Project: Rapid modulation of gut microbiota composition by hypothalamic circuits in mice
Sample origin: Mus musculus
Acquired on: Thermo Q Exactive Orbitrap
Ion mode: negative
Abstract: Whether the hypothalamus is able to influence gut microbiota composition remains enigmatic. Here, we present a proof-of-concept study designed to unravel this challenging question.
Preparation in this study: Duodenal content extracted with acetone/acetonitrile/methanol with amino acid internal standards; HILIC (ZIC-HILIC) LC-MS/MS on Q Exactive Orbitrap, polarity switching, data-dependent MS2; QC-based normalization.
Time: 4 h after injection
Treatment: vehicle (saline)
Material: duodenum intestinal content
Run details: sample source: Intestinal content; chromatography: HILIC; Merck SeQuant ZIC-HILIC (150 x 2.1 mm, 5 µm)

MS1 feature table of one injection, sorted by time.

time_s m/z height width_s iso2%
18 68.996 9.3e5 36 -
21 187.062 2.0e4 16 -
21 84.021 2.0e4 29 -
24 178.012 2.0e4 13 -
27 99.010 2.6e4 26 -
31 89.025 8.2e5 20 -
31 112.897 2.3e4 20 -
34 80.975 9.7e5 36 -
34 133.015 8.8e5 23 -
34 121.945 7.0e5 16 -
34 66.010 3.7e5 13 -
34 91.028 1.1e5 16 -
34 183.058 4.7e4 26 -
34 210.932 2.1e4 13 -
37 91.007 5.0e5 50 -
37 211.036 2.9e4 36 -
37 453.286 2.5e4 16 -
37 192.067 2.1e4 33 -
40 179.039 7.3e4 17 -
40 91.012 4.6e4 46 -
44 132.993 7.0e5 33 -
44 66.010 3.6e5 16 -
44 505.334 2.5e5 10 -
47 351.182 4.0e5 10 -
47 391.216 2.5e5 10 -
47 421.226 1.3e5 33 -
47 537.325 9.6e4 20 -
47 91.015 3.1e4 16 -
47 73.971 2.3e4 39 -
50 565.285 8.4e5 13 -
50 333.171 3.8e5 20 -
50 407.211 2.8e5 17 -
50 405.195 2.7e5 13 -
54 61.988 8.5e5 23 -
54 467.300 7.6e5 20 -
54 389.201 6.1e5 13 -
54 281.249 4.9e5 20 -
54 347.187 4.9e5 17 -
54 397.226 2.0e5 17 -
54 209.067 6.5e4 23 -
57 369.338 8.7e5 20 -
57 401.292 8.6e5 10 -
57 391.178 8.3e5 13 -
57 423.276 7.8e5 13 -
57 384.357 7.6e5 20 -
57 363.182 6.3e5 13 -
57 375.185 6.2e5 13 -
57 379.214 4.4e5 10 -
57 499.307 4.1e5 23 -
57 391.263 2.9e5 14 -
57 365.198 2.5e5 20 -
57 497.294 2.2e5 10 -
57 343.250 2.0e5 14 -
57 435.277 1.8e5 30 -
57 79.957 1.6e5 17 -
57 349.166 1.4e5 17 -
57 333.209 1.2e5 13 -
57 79.955 1.2e5 24 -
57 569.315 1.0e5 13 -
57 421.330 9.0e4 20 -
57 323.223 8.7e4 17 -
57 361.166 8.1e4 24 -
57 465.359 7.2e4 20 -
57 453.304 5.3e4 17 -
60 349.242 4.8e5 20 -
60 117.057 4.5e5 20 -
60 307.194 2.1e5 13 -
60 158.992 1.7e5 23 -
64 377.161 8.2e5 17 -
64 515.266 7.0e5 10 -
64 135.972 5.7e5 14 -
64 91.002 5.3e5 14 -
64 277.123 3.2e5 14 -
64 364.181 2.7e5 14 -
64 510.253 2.5e5 10 -
64 342.248 1.4e5 10 -
64 142.052 1.0e5 24 -
67 315.127 6.8e5 10 -
67 237.081 6.1e5 14 -
67 219.031 4.6e5 17 -
67 313.099 2.7e5 24 -
67 278.107 2.4e5 17 -
67 376.235 1.5e5 10 -
67 132.050 1.2e5 20 -
67 484.274 8.7e4 13 -
67 163.026 4.0e4 13 -
71 121.031 8.3e5 13 -
71 148.045 6.7e5 10 -
71 395.208 5.5e5 17 -
71 297.244 4.6e5 17 -
71 253.181 4.3e5 20 -
71 257.176 3.5e5 20 -
71 295.228 3.4e5 17 -
71 340.119 2.9e5 17 -
71 299.259 2.9e5 17 -
71 185.083 2.7e5 13 -
71 121.006 2.6e5 13 -
71 138.021 2.4e5 17 -
71 118.017 1.4e5 10 -
71 381.192 1.3e5 37 -
